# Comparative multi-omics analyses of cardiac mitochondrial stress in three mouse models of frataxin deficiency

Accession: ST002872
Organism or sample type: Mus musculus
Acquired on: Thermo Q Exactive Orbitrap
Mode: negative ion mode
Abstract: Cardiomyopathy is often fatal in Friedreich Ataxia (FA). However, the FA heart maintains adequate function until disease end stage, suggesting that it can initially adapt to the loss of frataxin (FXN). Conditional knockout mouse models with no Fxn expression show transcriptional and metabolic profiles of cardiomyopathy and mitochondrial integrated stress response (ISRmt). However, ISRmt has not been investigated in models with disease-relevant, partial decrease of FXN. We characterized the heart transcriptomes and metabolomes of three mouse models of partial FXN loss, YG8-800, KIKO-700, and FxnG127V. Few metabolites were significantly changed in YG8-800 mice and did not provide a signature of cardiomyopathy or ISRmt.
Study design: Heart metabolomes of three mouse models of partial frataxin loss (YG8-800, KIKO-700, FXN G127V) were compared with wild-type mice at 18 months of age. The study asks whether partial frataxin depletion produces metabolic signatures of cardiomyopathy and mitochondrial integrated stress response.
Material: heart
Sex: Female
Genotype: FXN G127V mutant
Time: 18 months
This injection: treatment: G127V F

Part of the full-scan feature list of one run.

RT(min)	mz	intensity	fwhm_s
4.79	162.077	4.0e5	18
4.87	192.067	1.9e5	21
4.94	233.103	6.6e5	17
4.96	129.019	4.7e5	22
5.03	206.085	2.1e6	18
5.05	131.071	2.1e5	19
5.11	122.025	2.1e5	31
5.17	87.045	1.3e5	20
5.24	130.051	1.5e5	5
5.28	124.991	3.1e5	5
5.30	122.025	2.2e5	25
5.32	326.095	1.4e5	16
5.34	329.085	3.4e6	21
5.34	141.017	2.7e6	172
5.34	312.095	9.9e5	18
5.34	533.186	4.6e5	16
5.36	326.110	2.7e7	17
5.36	266.089	5.8e6	17
5.36	89.024	1.3e6	45
5.36	88.004	1.0e6	185
5.36	129.019	4.9e5	13
5.36	135.971	4.7e5	50
5.36	112.999	3.5e5	11
5.36	135.044	2.5e5	21
5.38	134.047	1.3e7	21
5.38	302.066	1.0e7	18
5.38	124.991	5.9e5	10
5.38	117.056	4.2e5	16
5.38	178.051	3.6e5	13
5.38	168.005	1.8e5	5
5.40	326.090	2.0e5	17
5.42	330.089	3.6e5	21
5.42	116.972	2.1e5	50
5.42	348.092	1.9e5	17
5.42	142.020	1.4e5	260
5.78	146.966	4.8e5	35
5.80	112.052	3.3e6	189
5.93	89.024	1.2e6	21
6.06	148.062	1.3e5	28
6.10	243.062	4.6e6	15
6.10	279.039	2.6e6	17
6.10	306.058	1.9e6	19
6.10	303.083	8.7e5	15
6.10	325.065	2.2e5	14
6.10	122.025	2.2e5	21
6.12	133.992	2.4e5	15
6.16	89.024	1.3e6	20
6.23	287.161	5.2e5	15
6.25	212.002	2.3e5	20
6.25	151.061	2.2e5	19
6.35	220.009	2.7e5	15
6.38	135.031	6.2e6	15
6.38	293.052	2.5e5	12
6.38	192.990	2.1e5	17
6.38	299.037	1.2e5	18
6.42	217.034	3.1e5	17
6.48	134.895	2.6e5	35
6.59	89.024	1.4e6	17
6.59	283.028	1.2e5	30
6.70	253.093	1.2e6	15
6.70	122.025	2.3e5	39
6.70	229.048	1.9e5	14
6.70	193.072	1.7e5	17
6.74	112.999	3.8e5	151
6.74	143.035	2.3e5	135
6.76	146.966	5.1e5	37
6.78	164.072	2.9e6	15
6.97	202.108	2.5e5	14
6.99	158.118	4.7e5	14
6.99	262.129	1.7e5	14
7.02	130.087	7.6e6	14
7.02	155.002	1.7e5	333
7.04	117.019	1.2e6	174
7.04	122.025	2.3e5	82
7.04	208.986	2.2e5	54
7.04	180.033	2.1e5	11
7.04	132.012	1.3e5	14
7.06	89.024	1.5e6	38
7.18	176.093	2.2e5	14
7.20	437.214	3.4e5	9
7.22	218.103	5.1e6	12
7.22	281.099	4.1e5	12
7.22	309.113	3.9e5	12
7.22	535.154	2.8e5	14
7.22	303.050	2.3e5	16
7.22	138.020	2.1e5	195
7.22	254.080	2.0e5	14
7.22	486.184	1.3e5	10
7.24	267.073	8.3e6	16
7.24	349.076	3.1e5	19
7.24	330.069	2.2e5	14
7.24	557.136	1.4e5	14
7.26	89.024	1.4e6	14
7.33	130.051	2.2e5	124
7.33	306.156	1.3e5	14
7.41	82.954	2.5e5	19
7.43	274.981	1.4e5	17
7.45	130.051	2.8e5	50
7.48	89.024	1.6e6	27
7.48	233.030	2.2e5	90
7.48	145.051	1.9e5	21
7.56	103.040	1.5e6	27
7.56	174.992	1.9e5	56
7.56	283.028	1.4e5	36
7.58	166.018	2.5e5	18
7.69	129.019	6.6e5	144
7.71	226.996	1.4e6	37
7.71	228.993	4.3e5	23
7.71	208.986	3.5e5	36
7.71	142.998	2.0e5	46
7.71	181.051	1.6e5	15
7.73	103.040	7.9e6	18
7.73	173.009	2.8e5	47
7.73	163.061	2.3e5	15
7.73	191.020	1.3e5	96
7.76	203.083	6.0e5	15
7.76	242.078	5.3e5	14
7.76	226.012	1.8e5	40
7.78	223.082	1.6e6	15
7.78	199.038	2.8e5	24
7.80	148.044	1.3e6	12
7.80	178.018	7.5e5	14
7.82	222.098	1.2e5	18
7.84	299.006	2.3e5	36
7.90	89.024	8.8e6	5
7.90	160.061	1.3e5	11
7.93	155.002	1.6e5	20
7.97	243.062	1.9e5	14
7.99	89.020	6.0e5	15
8.05	89.024	1.6e8	8
8.07	187.042	5.2e6	20
8.07	186.045	1.3e6	20
8.07	201.038	8.5e5	17
8.07	277.024	3.9e5	17
8.09	89.046	5.9e5	7
8.09	179.056	5.6e5	12
8.09	221.012	2.6e5	12
8.09	143.035	2.1e5	30
8.11	75.009	5.6e5	163
8.11	291.057	1.7e5	15
8.13	89.024	1.9e8	14
8.13	261.046	2.8e5	19
8.13	125.001	2.4e5	16
8.13	307.035	2.3e5	14
8.16	171.027	7.9e5	22
8.16	231.036	2.8e5	25
8.16	71.014	1.3e5	24
8.18	89.022	1.4e6	17
8.20	87.009	7.0e5	144
8.20	247.013	5.1e5	24
8.22	89.003	6.2e5	15
8.22	89.047	4.6e5	5
8.22	89.033	1.2e5	17
8.24	117.019	1.2e6	6
8.24	112.999	3.8e5	19
8.26	112.052	1.7e6	9
8.26	182.049	1.8e5	12
8.28	165.077	5.4e5	12
8.28	114.056	2.6e5	5
8.32	116.072	3.5e6	7
8.34	89.024	7.7e7	14
8.34	142.998	1.6e5	11
8.38	130.087	5.0e5	7
8.38	117.075	1.9e5	17
8.40	90.028	2.1e6	16
8.40	89.022	4.2e5	19
8.43	151.026	1.6e6	6
8.43	114.056	1.3e6	15
8.43	254.015	1.2e6	30
8.43	282.084	1.9e5	19
8.49	236.004	4.2e5	29
8.49	147.066	1.4e5	12
8.51	151.026	2.1e6	19
8.51	214.022	3.4e5	20
8.51	122.025	2.3e5	19
8.51	237.091	1.9e5	11
8.53	112.999	3.7e5	11
8.53	219.977	2.1e5	22
8.55	222.135	2.0e5	16
8.55	151.061	1.8e5	19
8.57	89.024	3.4e7	10
8.59	287.161	3.0e5	15
8.63	146.966	1.6e6	22
8.65	130.087	4.5e5	104
8.70	92.975	2.3e5	721
8.72	89.027	1.9e5	26
8.72	143.991	1.5e5	29
8.78	223.093	1.3e5	12
8.82	206.103	1.3e5	12
8.84	220.119	2.9e6	14
8.84	146.082	1.3e6	14
8.84	218.140	2.9e5	14
8.86	196.074	1.6e5	14
8.88	144.030	1.6e5	20
8.88	142.998	1.4e5	21
8.90	208.986	1.9e5	16
8.94	146.046	7.2e5	14
8.94	222.134	5.2e5	9
8.98	180.067	1.1e6	15
9.01	141.017	2.9e6	269
9.01	112.052	1.7e6	78
9.01	226.996	5.6e5	29
9.03	96.970	2.9e5	33
9.05	180.088	6.3e6	17
9.05	217.003	2.7e6	93
9.05	120.066	1.5e5	16
9.07	201.025	1.6e6	88
9.07	299.006	3.0e5	47
9.07	156.043	2.1e5	19
9.07	283.028	1.9e5	47
9.07	116.972	1.8e5	51
9.09	89.024	1.5e7	25
9.09	359.015	1.3e5	29
9.11	102.020	8.3e5	16
9.11	157.050	3.1e5	19
9.11	157.036	2.3e5	5
9.11	72.993	1.3e5	192
9.15	124.991	1.8e6	16
9.15	146.966	3.3e5	44
9.15	119.947	1.3e5	21
9.17	126.905	9.8e5	25
9.17	189.040	8.8e5	16
9.17	174.992	2.2e5	51
9.19	192.958	1.4e5	48
9.32	75.009	8.3e5	141
9.34	157.037	1.1e6	19
9.40	122.025	2.3e5	55
9.40	155.002	2.0e5	75
9.43	217.048	2.1e5	18
9.45	181.072	3.3e5	17
9.47	89.024	1.0e7	5
9.53	155.002	2.4e5	27
9.60	181.029	2.6e5	13
9.62	195.044	2.0e5	13
9.73	215.033	1.3e6	13
9.73	242.052	4.2e5	15
9.73	252.066	1.5e5	14
9.75	88.040	8.8e5	5
9.77	208.082	3.2e5	9
9.77	188.021	1.8e5	7
9.77	288.051	1.3e5	25
9.79	215.039	1.7e5	7
9.81	88.040	9.2e6	4
9.81	283.113	7.9e5	26
9.86	105.019	1.6e6	12
9.86	130.051	7.1e5	9
9.88	89.024	8.5e6	19
9.88	316.116	4.9e5	15
9.90	387.165	2.6e5	13
9.90	139.984	2.4e5	9
9.90	130.057	1.5e5	5
9.92	310.125	6.1e5	24
9.92	586.095	3.3e5	13
9.92	208.040	2.0e5	12
9.94	392.201	5.8e5	16
9.94	112.999	3.7e5	101
9.94	131.059	3.7e5	17
9.94	212.065	3.1e5	33
9.94	166.039	2.7e5	19
9.94	107.996	1.9e5	24
9.96	130.062	3.2e7	16
9.96	261.131	1.7e6	13
9.96	785.408	2.0e5	16
9.96	523.270	1.4e5	15
9.98	88.040	2.3e7	19
9.98	131.046	2.6e5	12
9.98	654.339	2.6e5	16
10.00	145.062	1.3e5	15
10.02	88.037	1.6e5	15
10.02	130.023	1.3e5	12
10.04	290.088	1.6e5	13
10.04	130.058	1.5e5	6
10.06	131.065	1.1e6	7
10.08	118.051	9.2e6	13
10.08	116.035	5.4e5	119
10.08	125.018	5.3e5	18
10.08	209.030	1.2e5	33
10.10	298.114	1.0e6	13
10.10	228.081	3.0e5	17
10.12	112.052	1.3e7	41
10.12	154.062	7.9e6	15
10.12	117.019	1.4e6	122
10.12	367.105	4.7e5	12
10.12	334.125	3.8e5	13
10.12	239.077	1.7e5	42
10.12	113.049	1.6e5	42
10.14	113.024	2.8e5	42
10.16	89.024	7.3e6	5
10.16	179.056	9.0e5	38
10.16	143.035	3.5e5	139
10.16	161.045	2.0e5	38
10.16	178.072	1.4e5	12
10.18	110.036	2.7e5	61
10.20	160.061	1.3e5	10
10.22	245.043	2.5e6	10
10.22	215.033	1.6e6	10
10.22	129.019	9.1e5	105
10.22	135.971	3.7e5	90
10.22	242.052	3.4e5	14
10.22	287.052	1.6e5	14
10.22	226.996	1.5e5	11
10.22	137.986	1.4e5	37
10.24	124.007	1.2e6	5
10.24	288.076	1.3e5	6
10.26	126.031	7.0e5	23
10.26	191.056	4.5e5	10
10.28	165.040	7.5e5	12
10.28	155.002	2.7e5	27
10.28	163.025	1.3e5	57
10.28	208.985	1.3e5	6
10.30	135.030	3.5e6	25
10.30	167.021	9.8e5	10
10.30	271.004	7.0e5	6
10.30	108.012	5.2e5	15
10.30	304.071	1.6e5	6
10.32	292.036	6.5e5	8
10.34	124.007	6.1e7	5
10.34	126.003	2.9e6	5
10.38	79.957	8.4e5	5
10.38	130.087	4.2e5	18
10.40	126.031	7.1e5	71
10.40	124.045	5.2e5	6
10.40	112.999	4.1e5	19
10.40	206.010	2.4e5	24
10.42	116.035	5.7e5	13
10.44	124.002	1.4e6	9
10.44	124.001	6.8e5	6
10.44	124.015	4.4e5	17
10.44	811.586	1.3e5	20
10.46	125.007	1.9e6	17
10.46	88.040	1.1e6	9
10.46	874.094	6.2e5	15
10.46	999.107	2.9e5	19
10.48	124.007	2.5e8	17
10.48	249.022	2.6e7	14
10.48	125.010	5.7e6	17
10.48	499.051	3.5e6	13
10.48	624.065	1.2e6	13
10.48	749.079	7.9e5	14
10.48	250.020	2.3e5	13
10.50	79.957	1.3e6	11
10.50	374.036	2.5e5	12
10.52	124.011	1.7e6	15
10.52	125.035	1.8e5	24
10.52	106.981	1.5e5	12
10.54	125.004	8.1e5	15
10.54	124.013	7.6e5	14
10.54	124.043	7.4e5	12
10.54	270.076	6.0e5	14
10.54	123.972	5.2e5	17
10.54	403.555	1.9e5	15
10.54	936.601	1.7e5	15
10.56	145.062	4.6e7	17
10.56	146.065	2.4e6	17
10.56	75.009	7.0e5	8
10.56	382.075	1.7e5	15
10.56	124.028	1.4e5	11
10.56	123.988	1.3e5	13
10.58	127.051	1.4e6	17
10.58	146.059	3.5e5	15
10.60	145.056	2.9e5	17
10.62	126.011	8.6e5	6
10.62	124.044	4.4e5	6
10.64	145.057	2.5e5	7
10.66	89.024	6.4e6	7
10.68	119.035	2.7e6	243
10.68	130.087	4.0e5	29
10.70	155.002	2.6e5	45
10.70	432.129	1.4e5	10
10.72	74.025	1.6e6	5
10.72	468.139	3.7e5	10
10.74	134.895	9.5e5	22
10.74	103.040	6.8e5	26
10.74	136.891	3.1e5	23
10.74	181.038	2.9e5	10
10.74	119.976	2.6e5	15
10.76	145.014	3.5e5	23
10.76	308.099	1.5e5	9
10.78	379.101	1.0e6	10
10.78	135.030	6.3e5	20
10.78	179.056	6.2e5	11
10.78	307.115	2.6e5	12
10.78	787.115	2.6e5	11
10.78	181.966	2.5e5	16
10.78	466.123	1.6e5	15
10.78	166.029	1.4e5	15
10.80	662.101	1.1e6	14
10.80	540.053	6.1e5	11
10.80	228.993	1.6e5	21
10.82	131.046	9.9e6	12
10.82	74.025	4.7e6	7
10.82	113.036	9.2e5	11
10.82	114.020	5.6e5	17
10.82	576.030	3.0e5	11
10.82	167.023	2.5e5	11
10.82	95.025	1.2e5	20
10.84	195.051	2.2e6	15
10.84	698.078	8.2e5	11
10.84	173.009	6.8e5	18
10.84	137.987	1.6e5	28
